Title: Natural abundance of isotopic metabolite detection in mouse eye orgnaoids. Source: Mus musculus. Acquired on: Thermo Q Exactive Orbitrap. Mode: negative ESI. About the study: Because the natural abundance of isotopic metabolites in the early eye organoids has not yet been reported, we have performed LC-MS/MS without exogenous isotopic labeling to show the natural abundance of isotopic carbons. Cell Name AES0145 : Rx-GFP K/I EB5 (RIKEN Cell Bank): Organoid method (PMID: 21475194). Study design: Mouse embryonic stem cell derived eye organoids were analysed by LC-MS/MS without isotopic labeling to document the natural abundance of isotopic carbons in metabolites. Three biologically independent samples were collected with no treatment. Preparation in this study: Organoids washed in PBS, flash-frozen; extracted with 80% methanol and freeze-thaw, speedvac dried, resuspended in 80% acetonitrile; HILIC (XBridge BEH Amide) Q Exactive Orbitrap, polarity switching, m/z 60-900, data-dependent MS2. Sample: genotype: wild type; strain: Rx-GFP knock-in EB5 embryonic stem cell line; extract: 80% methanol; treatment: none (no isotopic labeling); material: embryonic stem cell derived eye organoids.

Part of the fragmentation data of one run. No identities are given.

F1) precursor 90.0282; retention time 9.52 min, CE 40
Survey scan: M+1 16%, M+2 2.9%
55.350 1,
65.475 2,
66.440 2,
90.028 100

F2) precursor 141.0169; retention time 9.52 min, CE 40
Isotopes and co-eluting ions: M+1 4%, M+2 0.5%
59.014 100

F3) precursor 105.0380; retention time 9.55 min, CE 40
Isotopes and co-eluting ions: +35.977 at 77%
58.029 3,
60.013 2,
61.020 51,
70.879 3,
76.040 100,
105.038 42

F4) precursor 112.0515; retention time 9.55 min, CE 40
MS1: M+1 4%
68.002 3,
112.052 100

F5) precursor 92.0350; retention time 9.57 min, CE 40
62.516 2,
67.437 2,
92.035 100

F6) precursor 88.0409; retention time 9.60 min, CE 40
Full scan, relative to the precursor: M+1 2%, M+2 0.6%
51.103 1,
58.876 1,
71.014 2,
72.430 1,
74.835 1,
88.041 100

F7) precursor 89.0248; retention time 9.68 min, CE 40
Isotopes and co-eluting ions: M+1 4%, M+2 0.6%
52.004 2,
66.929 2,
71.014 4,
89.025 100

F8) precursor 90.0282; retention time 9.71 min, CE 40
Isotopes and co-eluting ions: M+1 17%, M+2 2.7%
72.017 5,
76.895 2,
77.035 2,
88.013 2,
90.028 100

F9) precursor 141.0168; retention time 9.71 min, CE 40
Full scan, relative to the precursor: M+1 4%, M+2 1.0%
59.014 100

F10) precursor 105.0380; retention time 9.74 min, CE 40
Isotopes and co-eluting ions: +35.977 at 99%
58.029 4,
61.020 53,
76.040 100,
105.038 49

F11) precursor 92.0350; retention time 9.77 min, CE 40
90.019 2,
92.035 100

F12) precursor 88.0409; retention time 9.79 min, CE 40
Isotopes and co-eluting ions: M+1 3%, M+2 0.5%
50.924 1,
60.014 2,
73.035 2,
81.876 1,
88.041 100

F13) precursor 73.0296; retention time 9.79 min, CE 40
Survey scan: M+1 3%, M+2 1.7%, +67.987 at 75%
52.328 2,
53.973 2,
56.879 2,
59.598 2,
62.767 2,
67.998 3,
73.030 100

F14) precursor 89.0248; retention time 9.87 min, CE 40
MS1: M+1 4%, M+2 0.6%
71.014 5,
89.025 100

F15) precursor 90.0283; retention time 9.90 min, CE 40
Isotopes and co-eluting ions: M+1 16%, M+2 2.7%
65.568 2,
67.117 3,
67.955 2,
72.017 4,
90.028 100

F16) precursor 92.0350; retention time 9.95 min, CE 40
51.637 2,
53.909 1,
79.267 2,
80.907 2,
92.035 100

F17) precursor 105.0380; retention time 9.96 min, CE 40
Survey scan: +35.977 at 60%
58.029 3,
61.020 46,
76.040 100,
92.940 2,
105.038 39

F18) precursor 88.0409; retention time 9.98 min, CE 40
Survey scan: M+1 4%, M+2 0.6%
62.823 1,
64.236 1,
86.435 1,
88.041 100

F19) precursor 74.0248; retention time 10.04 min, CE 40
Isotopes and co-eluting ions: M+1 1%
60.835 2,
74.025 100

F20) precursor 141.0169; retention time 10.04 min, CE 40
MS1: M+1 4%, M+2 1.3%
59.014 100

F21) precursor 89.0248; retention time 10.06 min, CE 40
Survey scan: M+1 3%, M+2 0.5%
51.910 3,
52.784 2,
57.701 3,
65.896 3,
67.168 2,
79.684 3,
89.025 100

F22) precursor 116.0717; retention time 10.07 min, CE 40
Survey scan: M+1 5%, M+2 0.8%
62.946 1,
116.072 100

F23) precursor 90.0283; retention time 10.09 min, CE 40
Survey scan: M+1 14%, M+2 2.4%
61.260 2,
72.017 2,
90.028 100

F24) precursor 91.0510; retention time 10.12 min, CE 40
65.796 2,
76.971 2,
91.051 100

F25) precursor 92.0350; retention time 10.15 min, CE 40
74.024 3,
85.924 2,
90.019 2,
92.035 100

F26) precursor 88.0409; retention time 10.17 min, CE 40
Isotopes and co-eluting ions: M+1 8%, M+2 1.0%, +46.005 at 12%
64.613 1,
75.758 1,
88.041 100

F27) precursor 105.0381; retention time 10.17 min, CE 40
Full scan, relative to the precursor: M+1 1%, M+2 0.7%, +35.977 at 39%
58.029 4,
61.020 43,
76.040 100,
105.038 38

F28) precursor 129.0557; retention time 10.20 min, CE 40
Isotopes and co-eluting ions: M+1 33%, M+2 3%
52.048 3,
64.897 3,
84.943 4,
85.030 100,
85.066 4,
98.044 6,
111.045 5,
129.056 48

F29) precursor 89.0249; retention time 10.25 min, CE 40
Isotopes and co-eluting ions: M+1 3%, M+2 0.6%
55.984 2,
66.056 2,
71.014 3,
89.025 100

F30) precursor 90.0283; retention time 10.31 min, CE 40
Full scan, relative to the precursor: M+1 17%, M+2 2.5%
53.971 2,
63.810 2,
90.028 100

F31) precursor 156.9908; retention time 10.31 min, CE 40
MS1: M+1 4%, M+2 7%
59.014 100

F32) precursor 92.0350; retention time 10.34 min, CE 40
53.942 2,
59.045 2,
61.020 2,
74.024 3,
90.019 2,
92.035 100

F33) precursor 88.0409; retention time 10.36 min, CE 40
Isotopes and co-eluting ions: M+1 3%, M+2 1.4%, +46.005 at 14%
50.075 1,
59.044 2,
77.997 2,
88.041 100

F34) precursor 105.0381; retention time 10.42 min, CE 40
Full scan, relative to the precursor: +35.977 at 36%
58.029 3,
60.013 3,
61.020 47,
74.025 4,
75.028 5,
76.040 100,
86.863 3,
95.079 3,
105.038 43

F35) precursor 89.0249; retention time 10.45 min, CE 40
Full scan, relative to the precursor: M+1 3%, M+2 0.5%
67.072 3,
67.500 3,
83.741 3,
89.025 100

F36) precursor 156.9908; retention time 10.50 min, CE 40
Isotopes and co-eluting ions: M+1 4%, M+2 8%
59.014 100

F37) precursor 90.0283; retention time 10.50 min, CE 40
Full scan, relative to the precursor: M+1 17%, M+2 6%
62.381 2,
66.005 2,
82.840 2,
90.028 100

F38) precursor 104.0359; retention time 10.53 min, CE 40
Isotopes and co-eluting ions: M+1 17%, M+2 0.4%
74.025 100,
104.036 33

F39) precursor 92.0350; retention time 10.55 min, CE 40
51.898 1,
74.024 2,
86.066 1,
90.020 2,
92.035 100

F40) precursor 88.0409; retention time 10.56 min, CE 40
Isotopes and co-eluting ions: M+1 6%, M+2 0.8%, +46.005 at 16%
58.051 1,
65.908 1,
71.014 3,
88.041 100

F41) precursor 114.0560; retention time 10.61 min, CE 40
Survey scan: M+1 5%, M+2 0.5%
65.624 1,
84.737 1,
86.025 1,
98.398 1,
114.056 100

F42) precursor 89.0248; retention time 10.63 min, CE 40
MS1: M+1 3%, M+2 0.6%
71.014 4,
75.520 2,
79.719 2,
80.381 2,
87.009 3,
89.025 100

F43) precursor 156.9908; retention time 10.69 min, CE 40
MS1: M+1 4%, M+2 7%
59.014 100

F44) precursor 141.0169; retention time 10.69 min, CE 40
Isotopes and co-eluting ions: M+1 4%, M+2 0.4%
59.014 100

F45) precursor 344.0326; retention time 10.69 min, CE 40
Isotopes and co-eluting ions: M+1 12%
53.926 2,
59.014 3,
78.959 33,
89.025 100,
96.971 8,
104.036 3,
128.036 5,
134.048 5,
168.044 3,
197.035 3,
239.028 3,
242.080 6

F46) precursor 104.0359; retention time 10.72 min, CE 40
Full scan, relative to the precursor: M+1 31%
74.025 100,
104.036 34

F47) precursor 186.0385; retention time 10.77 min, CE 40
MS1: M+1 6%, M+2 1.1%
74.025 20,
104.036 100

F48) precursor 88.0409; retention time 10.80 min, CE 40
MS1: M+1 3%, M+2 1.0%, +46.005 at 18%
52.902 1,
88.041 100

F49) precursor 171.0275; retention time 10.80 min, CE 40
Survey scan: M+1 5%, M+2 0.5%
89.025 100

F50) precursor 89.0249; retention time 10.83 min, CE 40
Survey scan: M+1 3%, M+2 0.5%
66.062 3,
68.991 3,
76.038 3,
89.025 100

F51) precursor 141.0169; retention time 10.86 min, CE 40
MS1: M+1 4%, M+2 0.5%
59.014 96,
60.017 100

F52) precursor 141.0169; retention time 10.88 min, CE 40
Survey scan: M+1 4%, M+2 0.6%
59.014 100

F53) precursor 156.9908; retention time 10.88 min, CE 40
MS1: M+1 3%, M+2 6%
59.014 100

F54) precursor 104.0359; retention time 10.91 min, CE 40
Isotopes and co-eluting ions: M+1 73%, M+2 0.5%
74.025 100,
104.036 35

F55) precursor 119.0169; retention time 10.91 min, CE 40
53.169 16,
54.348 17,
68.861 19,
70.030 100,
82.707 18,
88.041 31

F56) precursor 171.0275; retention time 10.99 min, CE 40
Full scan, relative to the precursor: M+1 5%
89.025 100

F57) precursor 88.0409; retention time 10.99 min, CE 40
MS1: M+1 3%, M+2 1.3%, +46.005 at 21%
57.055 1,
58.078 1,
58.304 1,
63.468 1,
79.845 2,
88.041 100

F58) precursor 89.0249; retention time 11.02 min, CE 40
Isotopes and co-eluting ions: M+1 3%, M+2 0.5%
53.729 3,
64.134 3,
89.025 100

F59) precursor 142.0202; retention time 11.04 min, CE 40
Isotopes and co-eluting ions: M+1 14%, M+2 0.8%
59.014 100,
60.017 97

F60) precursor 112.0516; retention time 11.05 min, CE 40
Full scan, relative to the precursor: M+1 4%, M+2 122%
68.002 3,
70.311 1,
101.342 1,
109.099 1,
112.052 100

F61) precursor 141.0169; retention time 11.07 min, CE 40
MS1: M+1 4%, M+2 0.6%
59.014 100

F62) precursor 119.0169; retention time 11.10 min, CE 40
52.895 16,
60.017 18,
60.933 19,
61.020 26,
61.988 19,
70.030 100,
76.040 19,
77.927 16,
88.041 18

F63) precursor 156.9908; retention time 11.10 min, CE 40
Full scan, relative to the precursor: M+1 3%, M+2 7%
59.014 100
